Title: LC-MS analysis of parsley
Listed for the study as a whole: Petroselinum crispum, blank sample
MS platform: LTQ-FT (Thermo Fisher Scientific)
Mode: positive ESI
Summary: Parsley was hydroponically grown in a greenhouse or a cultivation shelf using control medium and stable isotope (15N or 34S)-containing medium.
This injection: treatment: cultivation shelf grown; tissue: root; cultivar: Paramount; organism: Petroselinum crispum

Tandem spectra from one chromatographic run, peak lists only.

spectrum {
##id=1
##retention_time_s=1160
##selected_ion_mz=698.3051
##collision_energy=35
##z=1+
"Mass","relative abundance"
"600.2455","100"
"528.3226","64"
"515.1392","55"
"652.1028","20"
"250.2995","17"
"294.9691","16"
"568.9857","8"
}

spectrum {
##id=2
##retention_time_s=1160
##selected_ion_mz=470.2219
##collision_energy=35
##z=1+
"Mass","relative abundance"
"338.3747","100"
"262.0770","92"
"424.2159","86"
"259.8763","46"
"259.1745","41"
"295.0115","35"
"395.7596","30"
"408.1299","30"
"411.3357","27"
"365.3778","22"
}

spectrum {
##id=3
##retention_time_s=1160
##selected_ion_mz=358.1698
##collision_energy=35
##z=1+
"Mass","relative abundance"
"324.9836","100"
"342.9955","74"
"342.0357","37"
"294.2336","36"
"324.2706","29"
"288.8838","18"
"296.1209","14"
"297.0580","12"
"258.7200","11"
"271.3016","11"
}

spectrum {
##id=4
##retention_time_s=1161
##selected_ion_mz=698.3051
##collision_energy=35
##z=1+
"Mass","relative abundance"
"530.1705","100"
"360.3354","56"
"492.2057","15"
"568.0197","10"
"625.3963","8"
}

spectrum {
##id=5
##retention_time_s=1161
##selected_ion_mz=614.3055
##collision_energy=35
"Mass","relative abundance"
"370.9926","100"
"482.2350","74"
"568.0984","74"
"515.9958","62"
"395.1250","34"
"483.0369","30"
"577.7300","27"
"524.4207","22"
"381.2598","18"
}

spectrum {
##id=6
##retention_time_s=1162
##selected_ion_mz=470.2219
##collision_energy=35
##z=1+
"Mass","relative abundance"
"338.0723","100"
"424.0291","82"
"294.8311","60"
"262.2313","54"
"226.1161","46"
"380.2864","44"
"335.9517","42"
"425.2867","28"
"451.8807","24"
"378.9613","23"
}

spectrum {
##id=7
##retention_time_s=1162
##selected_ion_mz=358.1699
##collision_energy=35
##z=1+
"Mass","relative abundance"
"324.7726","100"
"342.8621","66"
"342.1559","30"
"288.9310","17"
"306.8848","15"
"294.0786","13"
"295.9542","13"
"294.9784","11"
"297.0024","10"
"341.0275","8"
}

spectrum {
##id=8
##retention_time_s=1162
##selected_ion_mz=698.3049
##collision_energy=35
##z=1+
"Mass","relative abundance"
"530.2625","100"
"360.2454","49"
"611.9710","45"
"596.0794","33"
"281.2272","21"
"341.3006","11"
"478.2261","6"
}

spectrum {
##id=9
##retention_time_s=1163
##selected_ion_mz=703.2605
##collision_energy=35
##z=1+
"Mass","relative abundance"
"661.7898","100"
"363.2805","83"
"532.7943","66"
"692.9141","60"
"643.6899","55"
"531.5383","43"
"364.2535","34"
"612.8742","28"
"593.1494","26"
"503.2870","25"
}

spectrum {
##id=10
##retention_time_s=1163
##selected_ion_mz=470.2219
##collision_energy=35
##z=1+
"Mass","relative abundance"
"263.9676","100"
"368.1379","94"
"426.0005","40"
"453.9937","26"
"427.3633","22"
"326.1125","22"
"338.1636","21"
"336.1756","19"
"429.8940","18"
"293.1472","18"
}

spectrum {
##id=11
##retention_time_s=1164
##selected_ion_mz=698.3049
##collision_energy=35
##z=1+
"Mass","relative abundance"
"530.2791","100"
"360.0947","43"
"681.7703","23"
"536.2701","16"
"522.0673","16"
"656.0954","14"
"683.4402","9"
"553.4453","7"
"596.3546","7"
"612.3723","4"
}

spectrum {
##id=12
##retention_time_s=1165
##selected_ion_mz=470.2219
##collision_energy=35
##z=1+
"Mass","relative abundance"
"264.0872","100"
"368.3511","56"
"295.0333","55"
"454.2918","55"
"360.6992","47"
"425.1092","21"
"174.0411","18"
"215.9117","16"
"344.1434","16"
"436.0305","13"
}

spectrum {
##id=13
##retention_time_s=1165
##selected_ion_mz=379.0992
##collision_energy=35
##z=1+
"Mass","relative abundance"
"363.1524","100"
"200.8824","86"
"219.0380","52"
"251.1717","35"
"249.0359","31"
"336.9980","31"
"362.1170","30"
"333.6806","24"
"247.1231","20"
"291.2151","18"
}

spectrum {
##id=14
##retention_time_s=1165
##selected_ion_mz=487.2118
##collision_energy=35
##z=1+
"Mass","relative abundance"
"147.9669","100"
"230.9624","41"
"230.0251","23"
"249.0793","21"
"280.2091","20"
"377.3384","19"
"396.0036","16"
"470.9739","14"
"389.8956","14"
"398.3070","13"
}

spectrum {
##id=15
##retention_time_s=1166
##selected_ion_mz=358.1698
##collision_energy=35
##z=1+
"Mass","relative abundance"
"295.0856","100"
"340.7034","55"
"258.8125","37"
"294.2741","23"
"208.9026","13"
"258.0305","8"
"114.9894","7"
"150.0889","4"
"226.0481","3"
"339.7251","3"
}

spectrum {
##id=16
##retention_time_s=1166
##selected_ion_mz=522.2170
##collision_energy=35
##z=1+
"Mass","relative abundance"
"182.0657","100"
"165.1116","16"
}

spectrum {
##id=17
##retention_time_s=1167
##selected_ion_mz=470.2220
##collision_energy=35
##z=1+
"Mass","relative abundance"
"368.0075","100"
"264.2527","54"
"395.1793","46"
"323.0553","26"
"428.0379","18"
"290.9788","15"
"382.0216","13"
"343.0914","12"
"339.9385","12"
"278.1902","9"
}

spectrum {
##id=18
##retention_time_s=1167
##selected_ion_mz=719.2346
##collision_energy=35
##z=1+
"Mass","relative abundance"
"558.5307","100"
"556.4806","64"
"499.2939","59"
"678.7930","55"
"682.2297","49"
"395.2279","46"
"622.5573","20"
}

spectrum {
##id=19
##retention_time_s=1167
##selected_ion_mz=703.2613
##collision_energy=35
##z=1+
"Mass","relative abundance"
"685.5019","100"
"569.4102","68"
"627.1990","57"
"513.2448","46"
"539.1091","41"
"557.4173","34"
"362.7724","34"
"360.9329","26"
}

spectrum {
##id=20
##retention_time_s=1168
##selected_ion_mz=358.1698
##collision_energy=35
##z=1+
"Mass","relative abundance"
"294.9721","100"
"340.8089","42"
"258.8838","40"
"294.3435","22"
"208.8691","18"
"340.1193","16"
"114.9101","9"
"258.1649","6"
"150.1407","3"
"178.8876","3"
}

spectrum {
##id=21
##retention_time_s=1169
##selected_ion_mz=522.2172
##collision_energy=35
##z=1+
"Mass","relative abundance"
"182.0344","100"
"165.0225","18"
"314.2729","2"
}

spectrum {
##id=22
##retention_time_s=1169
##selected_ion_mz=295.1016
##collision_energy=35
"Mass","relative abundance"
"259.1262","100"
"114.8426","95"
"277.1964","69"
"96.9129","50"
"145.0239","50"
"133.0750","44"
"241.0901","41"
"249.0825","34"
"214.1935","23"
"174.9949","21"
}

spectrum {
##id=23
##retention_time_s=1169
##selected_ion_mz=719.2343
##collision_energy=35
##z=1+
"Mass","relative abundance"
"558.4662","100"
"358.4151","79"
"550.2162","67"
"313.9860","41"
"585.7672","32"
"645.3698","31"
"600.6403","23"
"556.4636","16"
"354.9778","12"
"615.6975","11"
}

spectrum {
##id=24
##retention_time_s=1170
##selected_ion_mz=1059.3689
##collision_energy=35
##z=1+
"Mass","relative abundance"
"925.5397","100"
}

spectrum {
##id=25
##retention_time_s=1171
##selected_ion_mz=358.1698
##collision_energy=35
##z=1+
"Mass","relative abundance"
"294.9192","100"
"340.6559","50"
"258.8997","34"
"208.8826","13"
"294.1329","13"
"258.1549","7"
"114.9676","7"
"226.0496","3"
"178.8298","3"
"150.0381","3"
}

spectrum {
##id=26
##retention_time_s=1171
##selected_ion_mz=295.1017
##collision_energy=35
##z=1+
"Mass","relative abundance"
"259.1234","100"
"276.9675","91"
"114.9932","80"
"241.0684","49"
"132.9393","46"
"144.9990","46"
"96.9608","33"
"214.1523","27"
"248.9947","26"
"228.1977","17"
}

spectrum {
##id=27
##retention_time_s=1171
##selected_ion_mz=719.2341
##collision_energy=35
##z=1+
"Mass","relative abundance"
"397.3190","100"
"558.3829","82"
"287.2176","67"
"264.1558","63"
"396.2891","59"
"690.8429","53"
"622.4343","53"
"433.3588","41"
"466.2188","33"
"632.6301","23"
}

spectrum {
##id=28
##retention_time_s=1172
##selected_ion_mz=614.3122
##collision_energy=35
"Mass","relative abundance"
"509.5662","100"
"485.3843","73"
"443.8051","45"
"451.9185","34"
"482.0134","29"
"578.3254","20"
"515.8575","20"
"484.2598","19"
"413.4648","18"
"530.0253","14"
}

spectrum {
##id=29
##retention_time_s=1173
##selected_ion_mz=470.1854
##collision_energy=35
"Mass","relative abundance"
"423.9305","100"
"341.1537","77"
"340.0270","64"
"255.1496","63"
"451.1256","60"
"361.2552","52"
"172.0164","51"
"380.0954","38"
"294.8907","34"
"338.2078","34"
}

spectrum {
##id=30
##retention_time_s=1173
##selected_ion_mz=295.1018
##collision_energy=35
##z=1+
"Mass","relative abundance"
"259.1458","100"
"277.1212","97"
"115.0414","72"
"241.0356","42"
"132.9733","41"
"145.0298","39"
"205.1036","33"
"96.9962","31"
"249.0965","20"
"214.1573","13"
}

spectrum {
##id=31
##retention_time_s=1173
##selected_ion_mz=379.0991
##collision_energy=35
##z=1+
"Mass","relative abundance"
"363.1877","100"
"201.0038","57"
"219.0290","43"
"306.3380","38"
"249.0777","31"
"362.1019","25"
"334.8915","21"
"321.1527","20"
"324.2436","16"
"290.9316","15"
}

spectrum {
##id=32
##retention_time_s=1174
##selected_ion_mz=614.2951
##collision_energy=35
"Mass","relative abundance"
"551.0486","100"
"550.0266","59"
"568.3206","57"
"595.6873","54"
"547.6970","48"
"357.2112","46"
"414.3589","43"
"484.5283","42"
"516.4396","39"
"190.0157","38"
}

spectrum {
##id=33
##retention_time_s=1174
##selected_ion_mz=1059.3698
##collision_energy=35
"Mass","relative abundance"
"931.4784","100"
}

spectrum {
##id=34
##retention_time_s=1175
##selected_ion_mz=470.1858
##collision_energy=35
"Mass","relative abundance"
"424.0883","100"
"338.0061","69"
"452.5116","58"
"425.2200","45"
"341.0840","32"
"410.0797","31"
"275.9325","30"
"262.2274","23"
"453.1575","22"
"365.4532","18"
}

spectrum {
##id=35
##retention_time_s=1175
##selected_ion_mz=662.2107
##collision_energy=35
"Mass","relative abundance"
"479.1013","100"
"304.9544","56"
"287.0656","25"
"609.0551","25"
"450.7492","22"
"323.0868","20"
"461.1592","16"
"544.0683","15"
"485.0672","15"
"497.3162","14"
}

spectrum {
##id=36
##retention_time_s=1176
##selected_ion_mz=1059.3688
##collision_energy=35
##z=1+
"Mass","relative abundance"
"661.6877","100"
}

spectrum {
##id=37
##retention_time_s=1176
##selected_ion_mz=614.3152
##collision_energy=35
"Mass","relative abundance"
"443.3813","100"
"567.9650","39"
"444.0993","27"
"595.4747","20"
"236.8409","15"
"487.5449","15"
"359.1245","13"
"516.9207","13"
"394.4768","13"
"436.2273","12"
}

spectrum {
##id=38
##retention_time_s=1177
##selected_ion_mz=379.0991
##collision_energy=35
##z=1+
"Mass","relative abundance"
"247.0986","100"
"305.2446","92"
"361.2077","74"
"362.4452","16"
"129.1671","16"
"343.1019","15"
"177.0786","13"
"335.1983","11"
"331.0645","11"
"235.1716","11"
}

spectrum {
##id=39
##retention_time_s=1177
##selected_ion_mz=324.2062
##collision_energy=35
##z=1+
"Mass","relative abundance"
"268.1940","100"
"212.1564","4"
}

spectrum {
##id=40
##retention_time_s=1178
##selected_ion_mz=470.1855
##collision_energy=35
"Mass","relative abundance"
"295.0718","100"
"341.2878","80"
"424.1316","66"
"308.2216","62"
"261.8844","59"
"359.2504","57"
"379.7871","54"
"337.9167","53"
"209.0421","45"
"290.1304","40"
}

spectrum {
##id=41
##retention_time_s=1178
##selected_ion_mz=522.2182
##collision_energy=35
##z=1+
"Mass","relative abundance"
"182.0144","100"
"395.1756","17"
"165.0592","12"
"183.1097","8"
"184.2165","5"
"343.9149","4"
"394.4745","3"
"354.1312","3"
"478.2614","2"
}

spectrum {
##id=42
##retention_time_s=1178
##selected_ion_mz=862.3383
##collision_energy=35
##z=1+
"Mass","relative abundance"
"843.8351","100"
}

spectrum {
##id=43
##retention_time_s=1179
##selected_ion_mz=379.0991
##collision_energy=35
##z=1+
"Mass","relative abundance"
"247.0782","100"
"305.3779","69"
"361.0844","38"
"334.3462","11"
"277.0258","8"
"332.9962","8"
"321.0776","8"
"112.1079","7"
"303.1760","6"
"257.1859","4"
}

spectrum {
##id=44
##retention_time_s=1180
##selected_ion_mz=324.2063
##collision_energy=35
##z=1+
"Mass","relative abundance"
"268.1636","100"
"212.1029","4"
}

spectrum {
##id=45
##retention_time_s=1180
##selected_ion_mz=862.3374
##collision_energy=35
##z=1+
"Mass","relative abundance"
"758.3849","100"
"733.1266","97"
}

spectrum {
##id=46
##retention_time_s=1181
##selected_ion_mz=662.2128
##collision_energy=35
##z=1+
"Mass","relative abundance"
"478.9770","100"
"305.1521","51"
"286.9746","24"
"388.8563","19"
"323.0001","16"
"258.9962","16"
"608.8096","14"
"415.0695","14"
"332.9857","13"
"590.9560","12"
}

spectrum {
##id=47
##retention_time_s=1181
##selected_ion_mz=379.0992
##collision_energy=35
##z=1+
"Mass","relative abundance"
"305.1687","100"
"247.1693","64"
"361.3393","48"
"129.0644","25"
"323.2408","18"
"334.3621","14"
"180.9295","14"
"313.2151","10"
"270.0653","10"
"343.0466","9"
}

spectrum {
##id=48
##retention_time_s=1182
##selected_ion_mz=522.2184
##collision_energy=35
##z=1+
"Mass","relative abundance"
"181.9717","100"
"183.1552","48"
"165.1892","23"
"393.8945","18"
"390.9071","16"
"165.9931","12"
"505.8265","9"
"343.7740","9"
"345.0745","7"
"324.8058","6"
}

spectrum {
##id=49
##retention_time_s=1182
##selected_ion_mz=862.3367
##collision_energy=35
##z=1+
"Mass","relative abundance"
"716.5239","100"
"772.1984","39"
"757.9790","22"
"610.2285","11"
}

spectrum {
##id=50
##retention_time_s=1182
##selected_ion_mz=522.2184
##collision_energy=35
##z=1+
"Mass","relative abundance"
"182.1066","100"
"395.0922","23"
"165.0501","20"
"183.1753","6"
"183.9676","3"
"392.2370","3"
"449.0168","3"
"343.9112","2"
"477.9930","2"
"345.3376","2"
}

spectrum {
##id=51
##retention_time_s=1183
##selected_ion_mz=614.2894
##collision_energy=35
"Mass","relative abundance"
"443.0196","100"
"443.9424","54"
"546.9406","36"
"580.3727","34"
"434.4822","33"
"451.9639","28"
"485.1276","18"
"510.2366","17"
"282.1193","13"
"568.1429","13"
}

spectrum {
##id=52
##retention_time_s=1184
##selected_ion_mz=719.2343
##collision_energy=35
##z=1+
"Mass","relative abundance"
"379.2695","100"
"585.1756","91"
"318.9960","56"
"306.8697","52"
"676.5858","51"
"672.8586","41"
"482.0325","24"
}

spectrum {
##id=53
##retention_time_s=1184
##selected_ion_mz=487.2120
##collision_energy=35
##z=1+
"Mass","relative abundance"
"147.0375","100"
"396.9825","79"
"364.9704","25"
"469.0479","18"
"464.1093","14"
"413.1071","8"
"423.3001","8"
"380.8531","6"
"340.9949","6"
"358.2523","5"
}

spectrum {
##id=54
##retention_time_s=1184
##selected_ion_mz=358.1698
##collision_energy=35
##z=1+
"Mass","relative abundance"
"296.0570","100"
"340.6548","71"
"295.0894","65"
"341.7958","59"
"259.7772","44"
"258.8172","23"
"312.9583","16"
"209.0051","12"
"294.2910","11"
"315.0187","7"
}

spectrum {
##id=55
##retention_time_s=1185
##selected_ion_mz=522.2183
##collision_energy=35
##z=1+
"Mass","relative abundance"
"182.0546","100"
"183.0798","57"
"394.2108","34"
"164.9648","21"
"166.0710","12"
"390.9730","9"
"353.1442","9"
"345.1811","9"
"364.1836","8"
"315.2084","5"
}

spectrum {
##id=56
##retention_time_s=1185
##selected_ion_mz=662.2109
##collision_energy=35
"Mass","relative abundance"
"479.0243","100"
"286.9948","62"
"305.1430","58"
"450.9637","33"
"492.3049","17"
"322.8952","16"
"608.9890","16"
"268.9296","14"
"321.9914","11"
"415.0765","10"
}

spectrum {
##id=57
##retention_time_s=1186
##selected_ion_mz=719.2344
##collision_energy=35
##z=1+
"Mass","relative abundance"
"278.2870","100"
}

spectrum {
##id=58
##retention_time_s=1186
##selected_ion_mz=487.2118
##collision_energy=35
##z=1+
"Mass","relative abundance"
"147.1186","100"
"396.7999","38"
"395.1335","23"
"365.4321","14"
"445.3888","11"
"412.9149","11"
"469.1240","8"
"440.9965","6"
"394.2021","5"
"305.1816","4"
}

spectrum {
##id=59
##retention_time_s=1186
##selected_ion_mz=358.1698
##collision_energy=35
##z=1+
"Mass","relative abundance"
"295.9407","100"
"294.8702","66"
"341.8775","62"
"340.2308","52"
"259.7868","27"
"341.0482","25"
"259.0332","14"
"209.8772","12"
"258.2871","11"
"313.0912","9"
}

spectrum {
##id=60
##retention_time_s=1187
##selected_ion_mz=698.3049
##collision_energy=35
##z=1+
"Mass","relative abundance"
"528.5823","100"
"680.8901","93"
"432.5069","75"
"553.2322","66"
"534.8165","65"
"565.3499","60"
"595.3779","33"
"478.9421","23"
"601.1409","19"
"594.7065","16"
}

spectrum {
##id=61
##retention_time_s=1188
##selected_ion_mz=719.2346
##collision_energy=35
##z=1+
"Mass","relative abundance"
"366.0583","100"
"395.3535","74"
"396.3869","24"
}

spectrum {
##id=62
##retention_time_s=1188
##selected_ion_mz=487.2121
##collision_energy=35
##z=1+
"Mass","relative abundance"
"146.9886","100"
"397.0799","48"
"421.9380","18"
"307.0341","18"
"343.0973","16"
"440.3194","13"
"469.0578","11"
"358.1948","10"
"395.0454","8"
"412.8196","7"
}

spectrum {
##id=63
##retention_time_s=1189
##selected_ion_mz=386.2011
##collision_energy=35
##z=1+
"Mass","relative abundance"
"340.7147","100"
"368.1199","89"
"324.0090","75"
"281.1595","73"
"365.0382","69"
"178.1840","69"
"371.1791","65"
"199.8203","52"
"144.8235","50"
"358.3370","41"
}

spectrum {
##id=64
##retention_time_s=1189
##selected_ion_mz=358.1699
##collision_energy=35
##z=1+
"Mass","relative abundance"
"294.8837","100"
"295.9478","86"
"341.8039","82"
"258.9910","31"
"259.9703","27"
"208.9285","18"
"258.1497","12"
"313.1439","9"
"293.8035","8"
"115.0445","7"
}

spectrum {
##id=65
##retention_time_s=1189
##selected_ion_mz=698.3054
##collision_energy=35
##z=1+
"Mass","relative abundance"
"595.1197","100"
"601.7092","35"
"570.1927","31"
"221.0666","23"
"295.0260","17"
"501.0558","16"
"369.9898","7"
}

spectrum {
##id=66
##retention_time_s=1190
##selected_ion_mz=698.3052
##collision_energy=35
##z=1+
"Mass","relative abundance"
"563.8882","100"
"565.9138","83"
"462.0085","61"
"356.4047","52"
"526.7234","46"
"407.2166","45"
"491.9620","43"
"569.1443","42"
"341.1262","40"
"508.0652","31"
}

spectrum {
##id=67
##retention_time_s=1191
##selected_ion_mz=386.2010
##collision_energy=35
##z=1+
"Mass","relative abundance"
"368.0576","100"
"281.7770","72"
"371.3266","59"
"258.8091","55"
"294.9049","45"
"296.1878","33"
"115.0988","26"
"355.3837","20"
"281.1626","12"
"365.1069","11"
}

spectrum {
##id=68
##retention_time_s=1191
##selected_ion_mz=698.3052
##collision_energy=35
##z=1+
"Mass","relative abundance"
"595.1475","100"
"594.1370","43"
"221.2804","34"
"447.2063","33"
"566.8005","30"
"577.1638","15"
}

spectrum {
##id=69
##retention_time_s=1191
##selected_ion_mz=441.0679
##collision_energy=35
"Mass","relative abundance"
"395.2256","100"
"422.3782","13"
"367.8863","12"
"375.1497","7"
"423.2176","6"
"393.9662","5"
"328.1166","4"
"380.9013","4"
"252.9304","4"
"405.1465","4"
}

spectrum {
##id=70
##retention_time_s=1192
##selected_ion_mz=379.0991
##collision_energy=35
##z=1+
"Mass","relative abundance"
"363.1060","100"
"200.9924","86"
"219.0018","75"
"335.1693","46"
"337.1227","37"
"306.3835","33"
"249.1087","30"
"291.1870","26"
"362.0732","26"
"279.2247","25"
}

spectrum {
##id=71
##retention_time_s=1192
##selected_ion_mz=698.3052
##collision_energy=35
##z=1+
"Mass","relative abundance"
"566.2990","100"
"536.3777","81"
"589.8909","49"
"652.1285","42"
"358.3577","33"
"665.1425","30"
"401.3614","25"
"602.1325","16"
"369.8320","15"
}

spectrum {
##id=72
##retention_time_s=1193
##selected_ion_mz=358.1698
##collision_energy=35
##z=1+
"Mass","relative abundance"
"324.8868","100"
"343.0033","65"
"324.0468","20"
"306.8154","15"
"289.0985","15"
"342.3159","13"
"295.9265","13"
"162.9366","7"
"296.7950","7"
"259.9984","6"
}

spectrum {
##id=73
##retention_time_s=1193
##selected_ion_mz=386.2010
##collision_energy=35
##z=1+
"Mass","relative abundance"
"258.7302","100"
"114.9014","51"
"324.4019","46"
"296.1403","43"
"377.0453","37"
"367.7118","32"
"322.7238","26"
"132.8953","23"
"294.7491","21"
"371.3193","18"
}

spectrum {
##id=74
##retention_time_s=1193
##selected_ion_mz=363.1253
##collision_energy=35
"Mass","relative abundance"
"345.0248","100"
"317.1909","61"
"273.1079","50"
"281.2948","47"
"271.9250","38"
"316.2778","34"
"233.9135","30"
"231.2743","30"
"315.3196","26"
"319.2249","21"
}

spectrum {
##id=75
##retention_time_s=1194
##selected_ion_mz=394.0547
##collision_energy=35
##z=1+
"Mass","relative abundance"
"364.1351","100"
"318.0566","4"
"348.1484","4"
"288.1022","2"
"363.1072","2"
"347.4125","2"
}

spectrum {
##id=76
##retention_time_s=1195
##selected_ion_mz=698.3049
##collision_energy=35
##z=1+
"Mass","relative abundance"
"569.1093","100"
"577.8903","78"
"593.9553","73"
"680.2148","65"
"583.5367","60"
"360.2418","55"
"454.1061","44"
"608.1716","43"
"285.0276","36"
"479.4375","34"
}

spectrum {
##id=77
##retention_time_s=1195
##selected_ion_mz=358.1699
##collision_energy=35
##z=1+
"Mass","relative abundance"
"342.7606","100"
"324.8929","92"
"324.1640","27"
"294.1984","27"
"288.9648","24"
"297.0368","13"
"296.1030","11"
"271.1482","10"
"307.0853","9"
"258.9220","8"
}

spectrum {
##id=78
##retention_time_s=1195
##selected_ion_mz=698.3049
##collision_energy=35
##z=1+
"Mass","relative abundance"
"360.2089","100"
"580.3965","45"
"602.1259","39"
"490.5893","20"
"283.0942","19"
"463.0406","17"
"437.0588","16"
"504.9723","12"
"653.9077","8"
"521.1453","7"
}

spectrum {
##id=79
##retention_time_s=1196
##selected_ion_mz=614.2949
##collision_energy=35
"Mass","relative abundance"
"595.9854","100"
"452.0828","50"
"364.3801","44"
"578.0328","36"
"581.7236","30"
"523.1548","29"
"305.2336","26"
"516.0903","18"
"562.1972","15"
"568.4619","13"
}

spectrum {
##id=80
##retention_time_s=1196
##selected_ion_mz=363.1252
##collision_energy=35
"Mass","relative abundance"
"281.2579","100"
"273.1310","77"
"231.0089","70"
"345.2987","62"
"333.1079","45"
"317.1942","33"
"272.2629","31"
"282.3153","28"
"315.1690","27"
"320.3458","26"
}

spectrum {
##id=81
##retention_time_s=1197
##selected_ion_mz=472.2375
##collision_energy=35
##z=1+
"Mass","relative abundance"
"264.0996","100"
"294.8790","47"
"454.1965","22"
"427.3109","14"
"403.9622","11"
"340.2018","10"
"368.2211","9"
"435.4507","9"
"382.1225","9"
"310.3832","8"
}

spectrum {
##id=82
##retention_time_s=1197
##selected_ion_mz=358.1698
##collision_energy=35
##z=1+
"Mass","relative abundance"
"325.0376","100"
"342.9400","80"
"324.2951","35"
"342.3136","32"
"288.9984","26"
"296.9700","15"
"294.2919","15"
"341.3893","11"
"307.1114","9"
"271.1199","8"
}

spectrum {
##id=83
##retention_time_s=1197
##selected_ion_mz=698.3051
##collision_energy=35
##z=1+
"Mass","relative abundance"
"652.2228","100"
"360.3692","68"
"609.8065","45"
"530.1243","45"
"595.4140","30"
"473.5407","19"
}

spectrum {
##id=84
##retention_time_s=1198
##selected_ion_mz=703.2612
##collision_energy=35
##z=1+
"Mass","relative abundance"
"656.8421","100"
"611.4256","73"
"531.8392","59"
"363.2286","41"
"533.3760","32"
"667.2723","15"
"480.9824","11"
"569.1920","11"
"619.0129","10"
}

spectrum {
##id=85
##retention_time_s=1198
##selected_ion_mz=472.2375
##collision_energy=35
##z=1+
"Mass","relative abundance"
"455.0716","100"
"427.3130","68"
"413.9844","64"
"258.8228","53"
"331.3942","45"
"265.2477","42"
"369.3209","40"
"339.9406","39"
"344.0588","34"
"406.7036","34"
}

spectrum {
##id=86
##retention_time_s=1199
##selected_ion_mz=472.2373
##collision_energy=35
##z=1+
"Mass","relative abundance"
"264.2546","100"
"294.8662","30"
"368.2436","28"
"178.7995","12"
"340.1667","11"
"276.8959","10"
"339.1061","10"
"356.1451","8"
"425.2946","8"
"342.3274","7"
}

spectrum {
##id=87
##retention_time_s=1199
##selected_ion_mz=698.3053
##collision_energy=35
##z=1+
"Mass","relative abundance"
"654.0177","100"
"615.8467","73"
"518.5180","33"
"307.9121","30"
"638.0640","25"
"682.1367","24"
"556.0693","24"
"375.9496","20"
"568.2829","16"
"609.7749","14"
}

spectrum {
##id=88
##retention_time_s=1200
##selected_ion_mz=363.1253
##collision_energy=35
"Mass","relative abundance"
"280.9837","100"
"316.8900","78"
"273.0574","45"
"344.9615","39"
"315.1193","31"
"333.2623","31"
"231.1949","28"
"344.2636","27"
"326.1592","18"
"321.8073","16"
}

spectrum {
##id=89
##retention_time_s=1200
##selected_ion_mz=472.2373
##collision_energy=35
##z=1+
"Mass","relative abundance"
"263.9108","100"
"401.3663","85"
"369.1803","57"
"392.0006","48"
"427.2804","48"
"296.0057","35"
"368.4531","34"
"303.1332","33"
"294.8634","31"
"455.4414","31"
}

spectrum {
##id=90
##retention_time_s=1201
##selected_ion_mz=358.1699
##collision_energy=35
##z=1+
"Mass","relative abundance"
"295.0212","100"
"340.6522","60"
"258.8561","49"
"208.8457","14"
"115.0402","8"
"257.8270","5"
"226.0999","4"
"178.9027","3"
"276.9037","3"
"150.0645","3"
}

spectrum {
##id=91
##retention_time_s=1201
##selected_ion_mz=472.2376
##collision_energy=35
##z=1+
"Mass","relative abundance"
"264.1836","100"
"368.1148","41"
"295.0175","27"
"174.1487","19"
"426.3629","13"
"406.4405","11"
"258.8152","8"
"340.0798","7"
"384.7938","7"
"369.0208","6"
}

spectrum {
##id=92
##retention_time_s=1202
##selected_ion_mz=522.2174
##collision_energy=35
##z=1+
"Mass","relative abundance"
"182.0885","100"
"165.0251","13"
"314.1231","3"
"352.1412","2"
}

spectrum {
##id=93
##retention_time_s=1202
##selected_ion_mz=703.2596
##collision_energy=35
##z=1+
"Mass","relative abundance"
"363.2783","100"
"494.7874","100"
"563.2783","85"
"481.1210","74"
"313.8799","43"
"659.1453","26"
"591.3535","25"
"505.2433","22"
"685.2269","19"
"600.7347","10"
}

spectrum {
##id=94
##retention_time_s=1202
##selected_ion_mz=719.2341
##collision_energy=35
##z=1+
"Mass","relative abundance"
"667.5192","100"
"702.0574","88"
"513.0966","62"
"426.0697","58"
"574.2492","53"
"584.1781","47"
"586.0740","47"
"557.6635","21"
"660.2953","19"
}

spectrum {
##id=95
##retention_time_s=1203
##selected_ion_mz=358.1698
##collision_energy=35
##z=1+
"Mass","relative abundance"
"294.9352","100"
"340.7971","46"
"258.8425","35"
"294.3217","15"
"208.7905","12"
"339.8897","7"
"114.9307","7"
"258.0865","5"
"178.8628","4"
"226.0208","2"
}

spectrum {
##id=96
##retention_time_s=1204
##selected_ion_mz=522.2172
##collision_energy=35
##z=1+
"Mass","relative abundance"
"182.0873","100"
"164.9262","12"
"314.1609","3"
"342.8506","3"
"352.0829","3"
"393.0408","2"
}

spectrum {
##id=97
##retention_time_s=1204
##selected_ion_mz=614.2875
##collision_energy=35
"Mass","relative abundance"
"597.2757","100"
"396.2430","97"
"435.9212","95"
"452.0142","60"
"549.9396","52"
"568.1065","44"
"482.0327","43"
"480.9507","37"
"406.0970","29"
"576.2332","24"
}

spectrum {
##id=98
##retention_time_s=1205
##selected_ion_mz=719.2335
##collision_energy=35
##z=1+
"Mass","relative abundance"
"638.0648","100"
"570.2670","99"
"590.9083","92"
"600.0062","25"
}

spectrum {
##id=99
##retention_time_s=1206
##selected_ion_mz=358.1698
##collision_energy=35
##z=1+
"Mass","relative abundance"
"294.9803","100"
"340.8454","54"
"258.9584","38"
"208.8748","13"
"114.9313","9"
"258.1934","8"
"339.7906","7"
"150.1137","3"
"132.9382","2"
"163.0193","2"
}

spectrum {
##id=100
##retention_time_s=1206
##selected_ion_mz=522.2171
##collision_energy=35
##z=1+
"Mass","relative abundance"
"182.1062","100"
"164.9362","21"
"313.6596","4"
"504.0715","2"
}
